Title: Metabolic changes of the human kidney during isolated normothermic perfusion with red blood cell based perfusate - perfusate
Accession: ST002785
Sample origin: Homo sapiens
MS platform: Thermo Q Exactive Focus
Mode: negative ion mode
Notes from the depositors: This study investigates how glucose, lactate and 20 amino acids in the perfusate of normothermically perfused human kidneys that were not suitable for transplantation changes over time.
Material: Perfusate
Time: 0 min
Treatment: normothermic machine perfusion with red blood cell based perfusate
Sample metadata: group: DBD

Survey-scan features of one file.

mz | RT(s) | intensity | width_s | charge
293.176 | 773 | 5.1e4 | 2 | -
166.957 | 773 | 5.0e4 | 10 | -
181.071 | 773 | 4.0e4 | 2 | -
153.992 | 773 | 3.5e4 | 13 | -
370.060 | 773 | 1.9e5 | 29 | -
165.040 | 773 | 8.4e4 | 19 | -
98.967 | 773 | 6.1e4 | 26 | -
178.963 | 773 | 5.2e4 | 13 | -
329.030 | 773 | 4.2e4 | 15 | -
231.023 | 773 | 3.4e4 | 5 | -
293.926 | 773 | 3.3e4 | 17 | -
328.908 | 773 | 3.0e4 | 4 | -
88.040 | 773 | 5.3e4 | 33 | -
236.971 | 773 | 3.8e4 | 5 | -
145.051 | 773 | 3.3e4 | 11 | -
166.022 | 774 | 1.7e5 | 29 | -
123.021 | 774 | 7.0e4 | 6 | -
304.078 | 774 | 3.5e4 | 5 | -
195.051 | 774 | 7.9e4 | 13 | -
132.030 | 774 | 5.4e4 | 10 | -
187.072 | 774 | 4.1e4 | 10 | -
288.083 | 774 | 3.8e4 | 9 | -
204.913 | 774 | 2.9e4 | 6 | -
161.045 | 774 | 2.3e5 | 13 | -
122.033 | 774 | 5.6e4 | 10 | -
158.970 | 774 | 4.5e4 | 28 | -
243.135 | 774 | 4.2e4 | 7 | -
256.905 | 774 | 3.2e4 | 16 | -
570.848 | 775 | 1.8e5 | 29 | -
189.077 | 775 | 8.1e4 | 10 | -
111.947 | 775 | 3.6e4 | 5 | -
247.990 | 775 | 1.8e5 | 5 | -
681.968 | 775 | 4.7e4 | 12 | -
254.371 | 775 | 4.4e4 | 24 | -
143.034 | 775 | 3.9e4 | 14 | -
144.030 | 775 | 3.6e4 | 10 | -
133.014 | 775 | 1.6e5 | 18 | -
162.041 | 775 | 1.2e5 | 7 | -
176.064 | 775 | 6.4e4 | 11 | -
79.957 | 775 | 3.5e4 | 6 | -
131.035 | 775 | 3.3e4 | 8 | -
125.024 | 775 | 3.0e4 | 5 | -
157.050 | 776 | 1.3e5 | 43 | -
191.055 | 776 | 7.7e4 | 11 | -
224.096 | 776 | 5.9e4 | 367 | -
159.030 | 776 | 3.0e4 | 6 | -
122.024 | 776 | 2.9e4 | 2 | -
151.061 | 776 | 2.8e4 | 6 | -
149.108 | 776 | 3.5e4 | 17 | -
233.880 | 776 | 2.9e4 | 3 | -
134.973 | 776 | 1.4e5 | 26 | -
186.077 | 776 | 9.7e4 | 15 | -
158.046 | 776 | 7.4e4 | 22 | -
235.953 | 776 | 5.4e4 | 6 | -
90.010 | 776 | 3.2e4 | 8 | -
306.875 | 776 | 3.2e4 | 6 | -
234.379 | 776 | 3.1e4 | 1 | -
175.024 | 777 | 4.6e4 | 9 | -
138.935 | 777 | 3.6e4 | 20 | -
188.966 | 777 | 3.1e4 | 8 | -
175.020 | 777 | 2.4e5 | 3 | -
177.040 | 777 | 1.5e5 | 14 | -
185.154 | 777 | 3.4e4 | 7 | -
207.139 | 777 | 3.1e4 | 5 | -
205.035 | 777 | 1.4e5 | 13 | -
174.041 | 777 | 4.7e4 | 7 | -
174.908 | 777 | 4.6e4 | 3 | -
172.901 | 778 | 7.9e4 | 81 | -
76.979 | 778 | 5.6e4 | 2 | -
140.981 | 778 | 3.8e4 | 7 | -
141.055 | 778 | 3.2e4 | 5 | -
115.007 | 778 | 2.6e5 | 4 | -
315.041 | 778 | 2.0e5 | 8 | 1
205.071 | 778 | 5.5e4 | 10 | -
201.122 | 778 | 3.4e4 | 14 | -
221.067 | 778 | 3.3e4 | 5 | -
146.025 | 778 | 3.2e4 | 13 | -
140.987 | 778 | 7.0e4 | 25 | -
343.994 | 778 | 5.2e4 | 7 | -
163.024 | 779 | 1.3e5 | 10 | -
140.974 | 779 | 1.2e5 | 4 | -
85.029 | 779 | 6.5e4 | 79 | -
192.911 | 779 | 4.6e4 | 9 | -
290.088 | 779 | 3.9e4 | 6 | -
169.086 | 779 | 3.2e4 | 33 | -
96.986 | 779 | 2.9e4 | 3 | -
139.080 | 779 | 3.9e4 | 15 | -
318.360 | 779 | 3.0e4 | 3 | -
78.959 | 779 | 2.5e5 | 2 | -
149.009 | 779 | 6.6e4 | 13 | -
207.014 | 779 | 5.1e4 | 17 | -
125.900 | 779 | 4.8e4 | 2 | -
605.955 | 779 | 3.9e4 | 18 | -
159.077 | 779 | 3.4e4 | 3 | -
235.923 | 779 | 3.1e4 | 13 | -
834.734 | 779 | 2.8e4 | 3 | -
123.021 | 780 | 8.6e4 | 6 | -
270.062 | 780 | 5.5e4 | 7 | -
162.978 | 780 | 3.0e4 | 4 | -
96.986 | 780 | 3.0e4 | 24 | -
193.023 | 780 | 7.9e4 | 13 | -
190.035 | 780 | 7.8e4 | 12 | -
151.040 | 780 | 3.9e4 | 3 | -
145.077 | 780 | 3.5e4 | 16 | -
140.971 | 780 | 1.7e5 | 4 | -
202.035 | 780 | 4.0e4 | 14 | -
175.020 | 781 | 1.7e5 | 2 | -
141.063 | 781 | 9.7e4 | 2 | -
315.254 | 781 | 2.9e4 | 7 | -
659.986 | 781 | 5.6e4 | 16 | -
157.994 | 781 | 4.7e4 | 10 | -
125.900 | 781 | 3.6e4 | 3 | -
128.951 | 781 | 3.6e4 | 13 | -
181.071 | 781 | 3.0e4 | 2 | -
213.964 | 782 | 3.3e4 | 5 | -
141.061 | 783 | 1.5e5 | 2 | -
111.009 | 783 | 9.5e4 | 23 | -
209.030 | 783 | 2.9e4 | 8 | -
123.022 | 784 | 1.1e5 | 47 | -
306.875 | 784 | 3.0e4 | 4 | -
80.975 | 784 | 2.4e5 | 18 | -
197.012 | 784 | 4.0e4 | 12 | -
175.020 | 784 | 2.4e5 | 1 | -
174.907 | 784 | 6.3e4 | 15 | -
113.024 | 784 | 3.3e4 | 30 | -
94.990 | 785 | 8.4e4 | 234 | -
174.012 | 785 | 6.4e4 | 345 | -
196.864 | 785 | 3.5e4 | 10 | -
174.899 | 785 | 7.8e4 | 12 | -
162.893 | 785 | 2.9e4 | 5 | -
182.997 | 786 | 3.3e4 | 3 | -
82.003 | 786 | 2.8e4 | 1 | -
115.007 | 786 | 2.6e5 | 2 | -
445.033 | 786 | 4.8e4 | 9 | -
79.957 | 786 | 2.8e4 | 3 | -
548.866 | 787 | 2.3e5 | 57 | -
140.972 | 787 | 1.1e5 | 7 | -
154.965 | 787 | 3.4e4 | 34 | -
80.012 | 787 | 9.4e4 | 14 | -
252.944 | 787 | 2.8e4 | 8 | -
306.875 | 787 | 2.9e4 | 5 | -
210.088 | 788 | 3.3e4 | 27 | -
178.963 | 788 | 3.2e4 | 2 | -
370.077 | 789 | 2.9e4 | 9 | -
205.071 | 789 | 3.1e4 | 5 | -
175.006 | 789 | 6.8e4 | 17 | -
175.020 | 790 | 2.5e5 | 3 | -
141.063 | 790 | 8.6e4 | 9 | -
76.979 | 790 | 4.8e4 | 8 | -
78.956 | 790 | 3.7e4 | 3 | -
201.123 | 790 | 2.8e4 | 6 | -
88.988 | 790 | 2.6e5 | 31 | -
287.397 | 790 | 4.8e4 | 6 | -
74.033 | 790 | 3.7e4 | 2 | -
199.957 | 790 | 3.4e4 | 14 | -
325.184 | 790 | 3.0e4 | 6 | -
467.047 | 791 | 5.3e4 | 11 | -
125.900 | 791 | 4.3e4 | 9 | -
182.997 | 791 | 3.3e4 | 3 | -
272.933 | 791 | 1.2e5 | 56 | -
292.892 | 791 | 8.6e4 | 352 | -
217.003 | 791 | 6.3e4 | 52 | -
185.154 | 791 | 3.2e4 | 4 | -
213.185 | 791 | 3.0e4 | 5 | -
407.838 | 791 | 2.9e4 | 14 | -
80.975 | 791 | 2.3e5 | 28 | -
464.036 | 791 | 1.6e5 | 360 | -
159.077 | 791 | 3.2e4 | 10 | -
178.927 | 791 | 2.9e4 | 6 | -
115.007 | 792 | 2.5e5 | 6 | -
85.999 | 792 | 3.1e4 | 7 | -
351.923 | 793 | 2.2e5 | 135 | -
388.876 | 793 | 8.1e4 | 36 | -
115.007 | 793 | 2.4e5 | 3 | -
76.979 | 793 | 3.1e4 | 5 | -
109.041 | 794 | 1.2e5 | 100 | -
90.028 | 794 | 5.1e4 | 67 | -
119.000 | 795 | 5.0e4 | 10 | -
174.893 | 796 | 2.4e5 | 2 | -
724.827 | 796 | 3.2e4 | 6 | -
332.909 | 797 | 1.1e5 | 195 | -
140.972 | 797 | 6.3e4 | 2 | -
76.979 | 797 | 4.2e4 | 2 | -
125.900 | 797 | 4.3e4 | 9 | -
172.088 | 797 | 3.7e4 | 29 | -
174.907 | 798 | 6.1e4 | 6 | -
76.970 | 798 | 5.5e4 | 24 | -
175.008 | 798 | 4.5e4 | 2 | -
746.808 | 798 | 3.5e4 | 8 | -
191.055 | 798 | 3.0e4 | 24 | -
93.981 | 798 | 2.8e4 | 24 | -
115.007 | 799 | 2.5e5 | 5 | 1
174.892 | 799 | 1.2e5 | 2 | -
406.840 | 799 | 3.7e4 | 16 | -
187.098 | 799 | 3.0e4 | 14 | -
465.040 | 800 | 3.1e4 | 24 | -
96.977 | 800 | 6.2e4 | 27 | -
140.986 | 800 | 5.9e4 | 3 | -
156.893 | 801 | 3.6e4 | 11 | -
256.938 | 801 | 3.3e4 | 6 | -
151.061 | 801 | 3.1e4 | 3 | -
444.032 | 801 | 2.4e5 | 318 | -
463.044 | 801 | 1.2e5 | 198 | -
174.893 | 802 | 2.3e5 | 4 | -
140.971 | 802 | 5.2e4 | 3 | -
352.924 | 803 | 2.0e5 | 120 | -
119.070 | 803 | 5.1e4 | 7 | -
199.957 | 803 | 3.5e4 | 32 | -
123.989 | 803 | 4.7e4 | 62 | -
159.077 | 803 | 3.6e4 | 2 | -
115.007 | 804 | 2.6e5 | 17 | -
119.069 | 804 | 5.5e4 | 14 | -
200.953 | 804 | 1.1e5 | 204 | -
140.972 | 805 | 4.7e4 | 6 | -
174.907 | 805 | 4.5e4 | 8 | -
159.077 | 805 | 2.8e4 | 4 | -
175.020 | 806 | 2.4e5 | 2 | -
92.034 | 806 | 1.9e5 | 41 | -
119.070 | 806 | 4.5e4 | 2 | -
141.063 | 806 | 4.4e4 | 2 | -
78.958 | 807 | 2.4e5 | 1 | -
118.005 | 807 | 2.8e4 | 7 | -
174.897 | 808 | 1.4e5 | 2 | -
156.894 | 808 | 3.7e4 | 15 | -
159.077 | 808 | 2.9e4 | 5 | -
140.972 | 809 | 4.4e4 | 15 | -
174.899 | 809 | 6.6e4 | 3 | -
175.020 | 810 | 2.4e5 | 7 | -
174.908 | 810 | 4.5e4 | 4 | -
175.006 | 813 | 4.8e4 | 13 | -
182.997 | 813 | 2.9e4 | 75 | -
174.892 | 813 | 1.3e5 | 4 | -
149.108 | 813 | 2.8e4 | 21 | -
141.061 | 813 | 4.5e4 | 24 | -
105.019 | 814 | 1.2e5 | 9 | -
196.914 | 814 | 6.0e4 | 34 | -
174.908 | 814 | 3.6e4 | 7 | -
172.088 | 814 | 3.3e4 | 14 | -
201.412 | 814 | 3.0e4 | 8 | -
80.975 | 815 | 1.9e5 | 86 | -
272.924 | 815 | 1.3e5 | 126 | -
174.899 | 815 | 6.8e4 | 12 | -
76.970 | 815 | 5.4e4 | 9 | -
111.947 | 815 | 3.5e4 | 16 | -
175.004 | 817 | 4.7e4 | 5 | -
175.012 | 817 | 3.2e4 | 5 | -
96.977 | 817 | 6.7e4 | 14 | -
76.979 | 819 | 3.1e4 | 2 | -
174.893 | 820 | 2.3e5 | 3 | -
125.900 | 821 | 3.8e4 | 12 | -
96.977 | 822 | 6.1e4 | 6 | -
149.108 | 822 | 3.6e4 | 13 | -
156.895 | 822 | 3.5e4 | 17 | -
175.012 | 822 | 3.0e4 | 3 | -
176.064 | 823 | 3.0e4 | 4 | -
76.979 | 823 | 2.8e4 | 4 | -
172.088 | 823 | 3.3e4 | 33 | -
201.412 | 825 | 3.5e4 | 35 | -
125.900 | 825 | 3.7e4 | 6 | -
78.958 | 826 | 2.6e5 | 16 | -
84.009 | 826 | 5.7e4 | 28 | -
156.893 | 826 | 3.7e4 | 41 | -
76.979 | 827 | 4.3e4 | 5 | -
174.892 | 827 | 2.0e5 | 2 | -
175.023 | 827 | 3.3e4 | 5 | -
118.999 | 828 | 4.6e4 | 15 | -
125.900 | 828 | 4.4e4 | 2 | -
174.907 | 829 | 5.0e4 | 5 | -
158.127 | 829 | 2.9e4 | 34 | -
96.977 | 831 | 7.3e4 | 7 | -
175.005 | 831 | 5.1e4 | 10 | -
105.019 | 831 | 1.1e5 | 12 | -
123.022 | 831 | 9.6e4 | 171 | -
125.900 | 831 | 3.7e4 | 4 | -
175.019 | 832 | 2.4e5 | 8 | -
119.070 | 832 | 5.5e4 | 9 | -
174.892 | 832 | 1.3e5 | 3 | -
414.858 | 833 | 3.0e4 | 20 | -
78.959 | 834 | 2.3e5 | 12 | -
174.897 | 835 | 1.5e5 | 7 | -
141.062 | 835 | 3.7e4 | 21 | -
174.892 | 835 | 1.3e5 | 2 | -
125.900 | 835 | 3.9e4 | 4 | -
78.958 | 836 | 2.5e5 | 7 | -
84.009 | 836 | 4.4e4 | 1 | -
140.972 | 836 | 3.6e4 | 29 | -
125.900 | 836 | 3.4e4 | 2 | -
76.970 | 838 | 6.6e4 | 26 | -
125.900 | 838 | 3.5e4 | 4 | -
96.977 | 839 | 7.2e4 | 11 | -
173.958 | 841 | 3.0e4 | 19 | -
115.007 | 841 | 2.6e5 | 31 | -
78.958 | 841 | 2.5e5 | 7 | -
174.907 | 841 | 4.2e4 | 22 | -
84.009 | 843 | 5.3e4 | 43 | -
175.017 | 844 | 2.3e5 | 12 | -
174.899 | 844 | 6.8e4 | 37 | -
119.069 | 844 | 5.4e4 | 12 | -
96.977 | 845 | 6.5e4 | 4 | -
118.999 | 845 | 4.2e4 | 4 | -
125.900 | 845 | 3.7e4 | 19 | -
174.895 | 846 | 2.2e5 | 9 | -
76.979 | 846 | 2.9e4 | 2 | -
140.973 | 847 | 3.2e4 | 9 | -
151.040 | 847 | 3.9e4 | 7 | -
78.958 | 847 | 2.3e5 | 5 | -
116.035 | 847 | 2.8e4 | 13 | -
176.064 | 848 | 3.3e4 | 123 | -
78.958 | 848 | 2.1e5 | 7 | -
174.893 | 849 | 2.1e5 | 6 | -
175.020 | 849 | 1.9e5 | 1 | -
119.000 | 849 | 5.0e4 | 4 | -
119.070 | 849 | 4.5e4 | 4 | -
131.071 | 849 | 5.0e4 | 89 | -
118.999 | 850 | 4.5e4 | 6 | -
175.005 | 850 | 4.2e4 | 15 | -
96.977 | 851 | 6.7e4 | 9 | -
221.066 | 851 | 2.9e4 | 26 | -
202.035 | 851 | 3.0e4 | 37 | -
78.958 | 852 | 2.2e5 | 4 | -
175.018 | 853 | 2.2e5 | 5 | -
159.077 | 854 | 3.0e4 | 4 | -
96.960 | 855 | 3.5e4 | 9 | -
119.069 | 856 | 5.5e4 | 3 | -
174.893 | 856 | 1.8e5 | 1 | -
119.000 | 857 | 5.1e4 | 4 | -
174.895 | 857 | 2.2e5 | 7 | -
96.977 | 857 | 7.4e4 | 2 | -
76.970 | 857 | 5.5e4 | 10 | -
145.077 | 857 | 3.1e4 | 2 | -
156.893 | 857 | 3.1e4 | 12 | -
159.077 | 858 | 3.2e4 | 4 | -
90.028 | 858 | 5.2e4 | 41 | -
119.001 | 859 | 4.9e4 | 3 | -
175.006 | 860 | 4.7e4 | 13 | -
407.839 | 860 | 3.0e4 | 7 | -
76.979 | 861 | 3.3e4 | 11 | -
115.007 | 861 | 2.4e5 | 16 | -
174.906 | 861 | 4.6e4 | 2 | -
174.893 | 862 | 1.9e5 | 3 | -
256.939 | 862 | 2.9e4 | 19 | -
159.077 | 863 | 2.8e4 | 2 | -
78.958 | 863 | 1.3e5 | 2 | -
98.967 | 863 | 4.1e4 | 47 | -
119.069 | 863 | 5.4e4 | 11 | -
125.900 | 863 | 4.7e4 | 6 | -
175.018 | 864 | 2.2e5 | 11 | -
76.970 | 864 | 6.0e4 | 8 | -
111.009 | 865 | 6.7e4 | 310 | -
175.021 | 865 | 7.0e4 | 2 | -
118.999 | 865 | 5.2e4 | 8 | -
174.893 | 866 | 1.9e5 | 5 | -
174.908 | 867 | 4.4e4 | 12 | -
174.895 | 869 | 2.1e5 | 10 | -
119.000 | 869 | 5.3e4 | 11 | -
125.900 | 869 | 4.7e4 | 10 | -
95.980 | 870 | 1.3e5 | 95 | -
156.893 | 870 | 3.1e4 | 27 | -
78.958 | 871 | 2.0e5 | 4 | -
174.892 | 872 | 7.3e4 | 2 | -
119.070 | 872 | 4.6e4 | 4 | -
96.977 | 873 | 7.6e4 | 21 | -
175.017 | 874 | 1.9e5 | 2 | -
76.970 | 875 | 6.2e4 | 4 | -
78.958 | 876 | 2.1e5 | 7 | -
175.018 | 877 | 2.1e5 | 8 | -
119.069 | 877 | 5.8e4 | 8 | -
92.034 | 878 | 2.3e5 | 83 | -
76.979 | 879 | 2.8e4 | 5 | -
78.958 | 879 | 2.1e5 | 8 | -
174.899 | 880 | 5.5e4 | 9 | -
187.097 | 880 | 3.0e4 | 143 | -
76.970 | 880 | 6.2e4 | 5 | -
78.958 | 881 | 2.0e5 | 5 | -
174.893 | 881 | 1.7e5 | 1 | -
96.977 | 881 | 7.9e4 | 4 | -
175.005 | 882 | 4.2e4 | 7 | -
156.895 | 882 | 3.0e4 | 9 | -
125.900 | 882 | 3.6e4 | 9 | -
172.088 | 882 | 2.9e4 | 100 | -
174.895 | 882 | 2.0e5 | 5 | -
115.007 | 883 | 2.4e5 | 26 | -
175.020 | 883 | 1.6e5 | 4 | -
119.000 | 883 | 5.1e4 | 6 | -
88.988 | 883 | 1.7e5 | 78 | -
96.977 | 883 | 7.3e4 | 2 | -
84.009 | 883 | 4.7e4 | 16 | -
125.900 | 885 | 3.8e4 | 4 | -
174.895 | 886 | 1.9e5 | 3 | -
119.070 | 886 | 4.3e4 | 6 | -
96.977 | 887 | 7.3e4 | 6 | -
175.020 | 887 | 1.7e5 | 3 | -
78.958 | 888 | 2.0e5 | 11 | -
175.020 | 890 | 1.6e5 | 2 | -
76.970 | 890 | 6.4e4 | 10 | -
85.029 | 890 | 5.1e4 | 47 | -
125.900 | 890 | 3.3e4 | 6 | -
76.970 | 891 | 5.7e4 | 2 | -
78.958 | 892 | 1.9e5 | 2 | -
174.893 | 893 | 1.8e5 | 10 | -
